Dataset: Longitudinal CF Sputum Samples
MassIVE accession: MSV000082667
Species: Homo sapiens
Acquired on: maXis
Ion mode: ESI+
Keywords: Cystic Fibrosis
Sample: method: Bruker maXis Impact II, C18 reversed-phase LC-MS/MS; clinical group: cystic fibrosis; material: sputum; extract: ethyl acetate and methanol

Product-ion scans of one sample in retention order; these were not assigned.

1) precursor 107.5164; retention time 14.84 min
**dominant, above 70% of base peak** 86.0061
**major, 30-70%** 95.0087 / 96.0055
**minor, 10-30%** 87.0041 / 90.9015 / 93.0188 / 97.0136 / 98.0131 / 99.0161 / 104.0127 / 104.0362
**trace, below 10%** 95.0718

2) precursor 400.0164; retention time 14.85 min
**dominant, above 70% of base peak** 376.9995
**major, 30-70%** 367.0020
**minor, 10-30%** 115.9585 / 133.9678 / 151.9812 / 356.9907 / 368.0044 / 369.0052
**trace, below 10%** 113.9631 / 287.9563 / 306.8559 / 332.8531 / 339.2192 / 347.9974 / 354.9013 / 358.0005 / 362.8926 / 378.0001

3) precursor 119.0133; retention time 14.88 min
**dominant, above 70% of base peak** 119.0130
**major, 30-70%** 105.0138 / 108.0112 / 111.9559
**minor, 10-30%** 90.8916 / 99.0205 / 108.9139 / 108.9518 / 117.0211

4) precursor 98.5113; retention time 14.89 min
**dominant, above 70% of base peak** 87.0034 / 96.0089
**trace, below 10%** 77.9988 / 82.9880 / 86.0044 / 88.0034 / 95.0107 / 97.0095

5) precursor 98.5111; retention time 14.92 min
**dominant, above 70% of base peak** 96.0082
**major, 30-70%** 87.0037
**minor, 10-30%** 90.9469
**trace, below 10%** 77.9971 / 86.0079 / 86.9332 / 95.0095

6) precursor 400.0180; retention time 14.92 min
**dominant, above 70% of base peak** 367.0007 / 377.0000
**major, 30-70%** 115.9573 / 133.9686 / 378.0060 / 387.0034
**minor, 10-30%** 131.9780 / 246.9206 / 247.9262 / 295.9753 / 345.9942 / 346.9930 / 349.3498 / 352.9091 / 356.9857 / 357.0047 / 365.9989 / 376.0094

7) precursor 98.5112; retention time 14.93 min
**dominant, above 70% of base peak** 96.0081
**major, 30-70%** 87.0024
**minor, 10-30%** 86.0054 / 97.0096
**trace, below 10%** 77.9983 / 89.0141 / 90.9486 / 95.0087

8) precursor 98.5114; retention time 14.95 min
**dominant, above 70% of base peak** 87.0034 / 96.0086
**trace, below 10%** 77.9975 / 85.0051 / 86.0046 / 88.0210 / 90.9443 / 97.0081
